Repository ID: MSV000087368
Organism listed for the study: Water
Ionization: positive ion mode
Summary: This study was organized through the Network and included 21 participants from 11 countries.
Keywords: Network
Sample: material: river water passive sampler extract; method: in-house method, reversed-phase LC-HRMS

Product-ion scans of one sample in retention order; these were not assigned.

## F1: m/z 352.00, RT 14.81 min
less abundant (10–40 %): 73.0451, 145.1017, 341.0931, 145.0993, 91.0538, 173.1323, 171.1161, 81.0700, 131.0848, 147.1159, 59.0498, 99.0619, 75.0267, 157.1008, 149.1328, 93.0697, 159.1165
abundant (> 40 %): 73.0468, 59.0309, 119.0857, 133.1020, 59.0325, 95.0848, 121.1019, 145.1005, 73.0485, 135.1168, 59.0294

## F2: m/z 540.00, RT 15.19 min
less abundant (10–40 %): 527.2922, 521.2641, 95.0848, 159.1165
abundant (> 40 %): 184.0720, 184.0734, 184.0762, 184.0706, 184.0748, 184.0776, 525.3163, 511.3105, 509.3234, 509.3211, 523.3093, 527.2781, 123.1157, 123.0806, 507.3173, 184.0693, 515.2845, 149.0966, 509.2843, 133.0855, 509.3349, 525.3093, 513.3199, 525.3117

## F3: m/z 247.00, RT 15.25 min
less abundant (10–40 %): 107.0883, 55.0533, 133.1008, 98.9867, 93.0717, 131.0871, 69.0714, 81.0682, 79.0541, 107.0840, 119.0879, 57.0710, 135.1168, 69.0680, 67.0527
abundant (> 40 %): 55.0548, 69.0697, 98.9827, 57.0695, 98.9847, 67.0544, 93.0697, 95.0858, 81.0700, 83.0853, 121.1019, 119.0857, 107.0861

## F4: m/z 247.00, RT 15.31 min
less abundant (10–40 %): 81.0709, 83.0853, 105.0694, 93.0697, 135.1180, 135.1156, 95.0878, 79.0532, 109.1008, 131.0860, 129.0691, 57.0710, 93.0727
abundant (> 40 %): 69.0697, 55.0540, 98.9837, 81.0691, 67.0544, 119.0846, 57.0695, 91.0538, 121.1007, 95.0858, 98.9867, 55.0525, 121.1030, 133.1008, 145.1017

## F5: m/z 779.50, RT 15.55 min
less abundant (10–40 %): 777.4564, 759.4548, 373.2344, 759.4632, 759.4689, 760.4647, 777.5048, 775.4461
abundant (> 40 %): 777.4734, 777.4820, 777.4621, 777.4678, 777.4962

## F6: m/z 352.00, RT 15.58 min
less abundant (10–40 %): 95.0848, 119.0845, 69.0705, 145.1029, 159.1165, 133.1019, 87.0625, 67.0535, 121.1007, 311.3160, 341.0948, 109.0997, 309.1503, 311.3106, 91.0538, 135.1155
abundant (> 40 %): 75.0258, 59.0301, 73.0476, 339.2711, 81.0700, 99.0618

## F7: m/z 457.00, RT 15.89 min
less abundant (10–40 %): 163.1500, 107.0851, 177.1619
abundant (> 40 %): 121.1007, 439.3562, 203.1767, 203.1811, 189.1641, 191.1792, 149.1327, 135.1167, 147.1158, 133.1031, 119.0857, 95.0868, 439.3647, 147.1183, 161.1321, 123.1168, 453.3342, 217.1934, 217.1964

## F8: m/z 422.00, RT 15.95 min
less abundant (10–40 %): 109.1008, 123.1180, 95.0858, 147.1159, 133.0996, 175.1481, 201.1658
abundant (> 40 %): 191.1792, 203.1797, 189.1641, 411.3613, 121.1019, 163.1474, 149.1315, 135.1168, 161.1322, 177.1633, 119.0846

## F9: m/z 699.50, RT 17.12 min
abundant (> 40 %): 685.4282, 685.4362, 685.4335, 661.2619, 184.0733, 184.0747, 675.3749

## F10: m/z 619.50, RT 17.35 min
less abundant (10–40 %): 599.4235, 600.1782, 574.4537, 601.1786, 598.2798, 588.5085, 599.1837, 596.1776, 592.4536
abundant (> 40 %): 597.1846, 597.2669, 597.2744, 334.2399, 597.1796, 352.2494, 597.1971, 597.2594, 334.2436, 598.2673, 611.5334, 597.1697, 597.2819

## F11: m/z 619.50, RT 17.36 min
less abundant (10–40 %): 598.2747, 553.2816, 611.5383, 597.2892, 588.5059, 599.4208, 592.4659, 599.1810, 503.2484, 598.1699, 115.0866, 600.1780
abundant (> 40 %): 597.1819, 597.2742, 597.2692, 597.1744, 352.2492, 334.2417, 352.2531, 597.1919

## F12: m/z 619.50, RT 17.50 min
less abundant (10–40 %): 334.2473, 611.1573, 598.2746, 592.4584, 583.4323
abundant (> 40 %): 71.0857, 597.2692, 597.2742, 352.2531, 553.2815, 553.2767, 352.2492, 85.1000, 553.2887, 334.2398, 617.3838, 352.2569, 611.1699, 57.0695

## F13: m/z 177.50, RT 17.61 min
low abundance (≤ 10 %): 120.0205, 56.9430
less abundant (10–40 %): 163.0377, 135.0442, 92.0251, 149.0229, 133.0276, 51.0224, 65.0375, 105.0326, 121.0287, 64.0301
abundant (> 40 %): 77.0383

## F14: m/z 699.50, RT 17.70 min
less abundant (10–40 %): 521.4513, 682.5714, 665.2973, 682.5660, 661.4759, 662.4841, 682.5580, 85.1001, 682.5500, 262.2537, 520.4428, 507.4399
abundant (> 40 %): 184.0723, 519.4423, 519.4330, 519.4376, 264.2670, 521.4606

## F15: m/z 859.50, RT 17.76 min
less abundant (10–40 %): 456.3181, 184.0721, 184.0749, 441.3050, 455.3311, 455.2985, 455.2854, 469.3313, 825.5309
abundant (> 40 %): 455.3137, 455.3203, 441.2986, 441.2943, 455.3050

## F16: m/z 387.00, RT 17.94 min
less abundant (10–40 %): 149.1341, 95.0859, 109.0998, 121.0997, 71.0848, 69.0689, 81.0701, 57.0695, 83.0854, 133.1009, 149.0232, 123.1181, 119.0857
abundant (> 40 %): 147.1160, 161.1309, 135.1180, 73.0468, 149.1303

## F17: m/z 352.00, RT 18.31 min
low abundance (≤ 10 %): 97.1003, 83.0843, 85.0472, 57.0702, 311.3086, 75.0257, 311.3140, 127.0954, 113.0778, 60.0308, 69.0688, 85.0453, 69.0705, 129.1084, 312.3141
less abundant (10–40 %): 59.0293, 99.0638, 87.0615, 127.0931, 99.0597, 311.3104, 73.0441, 87.0634, 311.3122
abundant (> 40 %): 59.0309, 73.0458, 73.0476, 99.0618

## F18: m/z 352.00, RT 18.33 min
low abundance (≤ 10 %): 85.0462, 57.0694, 97.1002, 101.0778, 75.0248, 60.0315, 69.0688, 312.3121, 83.0843, 312.3158, 329.3212, 171.1546, 111.1169, 61.0271
less abundant (10–40 %): 87.0624, 127.0919, 311.3103
abundant (> 40 %): 59.0308, 73.0458, 99.0617

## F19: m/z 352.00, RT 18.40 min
low abundance (≤ 10 %): 75.0266, 85.0463, 60.0300, 113.0778, 69.0688, 143.1245, 101.0778, 83.0844, 71.0847, 61.0271
less abundant (10–40 %): 87.0625, 127.0931, 311.3123, 57.0694, 97.1003
abundant (> 40 %): 59.0309, 73.0459, 99.0618

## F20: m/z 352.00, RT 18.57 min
low abundance (≤ 10 %): 113.0778, 311.3142, 85.0463, 127.0954, 97.1003, 60.0308, 111.1159, 69.0697, 57.0694, 83.0844, 143.1245, 311.3160, 312.3160
less abundant (10–40 %): 73.0476, 59.0293, 87.0615, 99.0639, 99.0598, 127.0931, 59.0325, 311.3106, 311.3124, 87.0634, 311.3088, 73.0441
abundant (> 40 %): 59.0309, 73.0459, 99.0618

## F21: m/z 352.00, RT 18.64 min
low abundance (≤ 10 %): 85.0463, 97.1004, 101.0779, 75.0258, 85.0482, 311.3143, 57.0702, 115.0931, 99.0659, 113.0779, 69.0689, 83.0844
less abundant (10–40 %): 73.0450, 59.0294, 99.0639, 87.0616, 73.0485, 127.0932, 59.0325, 99.0599, 87.0635, 311.3107, 311.3125, 311.3089, 127.0955
abundant (> 40 %): 59.0309, 73.0468, 99.0619

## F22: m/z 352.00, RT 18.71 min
low abundance (≤ 10 %): 85.0472, 97.1003, 69.0697, 57.0694, 312.3143, 85.0454, 143.1245, 113.0768, 127.0955, 61.0279, 60.0308, 83.0844
less abundant (10–40 %): 59.0293, 99.0639, 87.0616, 127.0932, 99.0598, 311.3107, 87.0635, 311.3089, 59.0325, 311.3125, 73.0442, 311.3143
abundant (> 40 %): 59.0309, 73.0459, 99.0619, 73.0476

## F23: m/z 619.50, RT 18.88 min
less abundant (10–40 %): 592.1397
abundant (> 40 %): 592.1547, 592.1497, 592.1447, 593.1508, 264.2680, 594.1528, 603.5317, 594.1478, 591.2561, 603.5267

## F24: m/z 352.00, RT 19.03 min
low abundance (≤ 10 %): 143.1244, 129.1084, 97.1002, 57.0694, 171.1546, 113.0777, 85.0462, 329.3230, 83.0843, 69.0688, 157.1389, 115.0919, 60.0299, 241.2342
less abundant (10–40 %): 99.0617, 311.3103, 127.0930, 87.0615, 312.3139
abundant (> 40 %): 59.0308, 73.0458

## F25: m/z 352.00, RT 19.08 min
low abundance (≤ 10 %): 60.0307, 97.1003, 57.0694, 85.0472, 69.0696, 83.0843, 311.3158, 101.0768, 99.0658
less abundant (10–40 %): 59.0293, 99.0638, 87.0615, 127.0942, 99.0597, 73.0484, 311.3104, 127.0919, 311.3122, 59.0324, 87.0634, 311.3086, 113.0778, 311.3140, 85.0453
abundant (> 40 %): 59.0309, 73.0467, 99.0618, 73.0450

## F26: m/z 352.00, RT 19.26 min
low abundance (≤ 10 %): 127.0953, 97.1002, 60.0307, 111.1158, 113.0777, 85.0452, 101.0777, 85.0471, 83.0852, 60.0323, 312.3139, 69.0688
less abundant (10–40 %): 59.0293, 87.0614, 99.0597, 99.0638, 127.0930, 311.3102, 311.3084, 73.0441, 59.0324, 87.0633, 311.3120, 57.0694
abundant (> 40 %): 59.0308, 73.0458, 99.0617, 73.0475

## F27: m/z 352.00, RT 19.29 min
less abundant (10–40 %): 127.0931, 311.3105, 87.0625, 85.0463, 57.0694, 143.1245, 113.0789, 97.1003, 157.1404, 83.0844, 60.0300, 69.0697, 111.1159, 312.3142
abundant (> 40 %): 59.0309, 73.0459, 99.0618

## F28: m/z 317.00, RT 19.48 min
low abundance (≤ 10 %): 174.9927, 174.9900, 311.3087, 69.0697, 57.0686, 71.0847, 99.0720
less abundant (10–40 %): 73.0467, 99.0618, 75.0257, 87.0625, 127.0920
abundant (> 40 %): 59.0309, 98.9836

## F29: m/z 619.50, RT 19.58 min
abundant (> 40 %): 311.3109, 311.3181, 133.0491, 603.5327, 603.5251, 119.0345, 603.5427, 312.3146, 580.2621

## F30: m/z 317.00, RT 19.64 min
low abundance (≤ 10 %): 75.0266, 97.1012, 99.0648, 69.0705, 81.0690, 127.0942, 311.3085, 73.0510, 75.0239, 57.0686, 113.0788, 176.9906
less abundant (10–40 %): 98.9815, 98.9876, 59.0332, 73.0449, 59.0348, 99.0617, 73.0493, 87.0624
abundant (> 40 %): 98.9836, 59.0316, 98.9856, 59.0301, 73.0467

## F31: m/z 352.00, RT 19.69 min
low abundance (≤ 10 %): 97.1002, 57.0694, 69.0688, 101.0788, 60.0299, 83.0852, 113.0777, 329.3249, 115.0941
less abundant (10–40 %): 87.0624, 311.3103, 127.0930, 85.0471
abundant (> 40 %): 59.0308, 73.0458, 99.0617

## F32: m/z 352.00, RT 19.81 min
low abundance (≤ 10 %): 97.1003, 113.0778, 57.0694, 85.0463, 101.0788, 69.0697, 60.0308, 312.3123, 83.0862, 111.1159, 71.0847, 143.1245
less abundant (10–40 %): 87.0615, 311.3105, 127.0931
abundant (> 40 %): 59.0309, 73.0467, 99.0618

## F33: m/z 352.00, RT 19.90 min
low abundance (≤ 10 %): 57.0694, 97.1003, 311.3140, 157.1403, 85.0481, 143.1244, 113.0778, 312.3141, 329.3232, 97.1023, 129.1096
less abundant (10–40 %): 73.0450, 59.0293, 99.0638, 73.0485, 87.0615, 127.0931, 59.0324, 311.3122, 311.3104, 99.0598, 311.3086, 87.0634, 127.0954, 85.0462
abundant (> 40 %): 59.0309, 73.0467, 99.0618

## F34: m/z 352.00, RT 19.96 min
low abundance (≤ 10 %): 97.1002, 312.3138, 113.0777, 85.0452, 57.0693, 83.0852, 101.0777, 60.0299, 115.0940, 143.1243, 61.0278
less abundant (10–40 %): 99.0617, 87.0614, 127.0929, 311.3101
abundant (> 40 %): 59.0308, 73.0458

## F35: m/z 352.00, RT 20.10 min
low abundance (≤ 10 %): 85.0462, 312.3141, 97.1003, 113.0778, 69.0688, 57.0694, 101.0778, 60.0308, 83.0843, 129.1084
less abundant (10–40 %): 99.0618, 87.0615, 127.0931, 311.3122
abundant (> 40 %): 59.0309, 73.0458

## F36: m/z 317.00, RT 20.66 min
low abundance (≤ 10 %): 73.0494, 83.0853, 164.8737, 164.8763, 174.9927, 178.8896, 73.0546, 57.0725, 61.0279, 176.9840, 254.8746
less abundant (10–40 %): 59.0333, 73.0476, 75.0266, 59.0293, 99.0629, 73.0459, 75.0249, 164.8724, 98.9806, 98.9898, 87.0625, 57.0694, 174.9900
abundant (> 40 %): 59.0309, 98.9847, 98.9826, 98.9867

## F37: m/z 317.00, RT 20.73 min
low abundance (≤ 10 %): 174.9914, 73.0459, 75.0249, 164.8737, 99.0629, 127.0943, 174.9968, 176.9881, 55.0548, 178.8883, 57.0694, 101.0768, 111.1170
less abundant (10–40 %): 59.0317
abundant (> 40 %): 98.9837

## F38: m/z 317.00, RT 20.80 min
low abundance (≤ 10 %): 164.8740, 178.8873, 174.9944, 174.9904, 55.0526, 69.0690, 127.0922, 215.0291, 283.2823, 311.3184
less abundant (10–40 %): 73.0469, 99.0610, 75.0241
abundant (> 40 %): 98.9838, 59.0302

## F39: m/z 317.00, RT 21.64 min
low abundance (≤ 10 %): 99.0629, 174.9900, 174.9927, 164.8737, 164.8697, 57.0687, 77.0402, 90.9769, 178.8896, 254.8632, 71.0839
less abundant (10–40 %): 59.0309, 73.0468, 75.0266
abundant (> 40 %): 98.9837

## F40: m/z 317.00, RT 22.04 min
low abundance (≤ 10 %): 57.0694, 174.9914, 164.8724, 71.0865, 87.0616, 153.0712, 174.9901, 59.0395, 73.0546, 85.0463, 164.8698, 164.8776, 178.8883, 252.8764
less abundant (10–40 %): 98.9857, 98.9877, 59.0301, 75.0258, 73.0468, 59.0325, 75.0275, 75.0240, 174.9941, 164.8710, 174.9928
abundant (> 40 %): 98.9837, 98.9816

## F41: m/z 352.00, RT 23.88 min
low abundance (≤ 10 %): 302.8177, 57.0687, 270.8010
less abundant (10–40 %): 311.3128, 311.3164, 311.3200, 99.0630, 270.7960, 312.3147, 284.8093, 318.8131, 341.0896, 87.0626, 127.0922, 302.8230, 311.3056
abundant (> 40 %): 59.0310, 73.0469

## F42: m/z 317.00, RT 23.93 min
low abundance (≤ 10 %): 73.0460, 174.9930, 174.9957, 176.9856, 174.9889, 174.9943, 152.0593, 215.0245, 228.0946, 251.0448, 251.0496, 59.0326, 175.0146, 77.0394, 87.0598, 127.0933, 153.0702, 176.9870, 215.0230
less abundant (10–40 %): 98.9818, 59.0310, 174.9916, 98.9879, 59.0341, 73.0477, 174.9903
abundant (> 40 %): 98.9838, 98.9858

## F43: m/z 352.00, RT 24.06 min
low abundance (≤ 10 %): 97.0993, 270.8007, 270.7973, 60.0300, 69.0688, 85.0472, 103.0758, 327.0735
less abundant (10–40 %): 99.0629, 270.7923, 302.8173, 87.0634, 318.8145, 318.8181, 341.0891, 127.0931, 57.0694, 75.0257, 311.3088, 83.0862
abundant (> 40 %): 59.0309, 73.0459

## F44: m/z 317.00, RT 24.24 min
low abundance (≤ 10 %): 174.9900, 73.0467, 174.9954, 153.0712, 152.0654, 233.0354, 80.9735, 153.0687, 57.0710, 75.0257, 176.9908, 189.8636, 191.0014, 295.8368
less abundant (10–40 %): 59.0317
abundant (> 40 %): 98.9836

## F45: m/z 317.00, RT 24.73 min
low abundance (≤ 10 %): 77.0392, 153.0686, 87.0624, 176.9879, 215.0240, 215.0345, 251.0442, 251.0475, 99.0607, 57.0686, 69.0679, 168.0609, 233.0337, 289.8594
less abundant (10–40 %): 59.0309, 73.0484, 174.9899, 174.9980
abundant (> 40 %): 98.9836
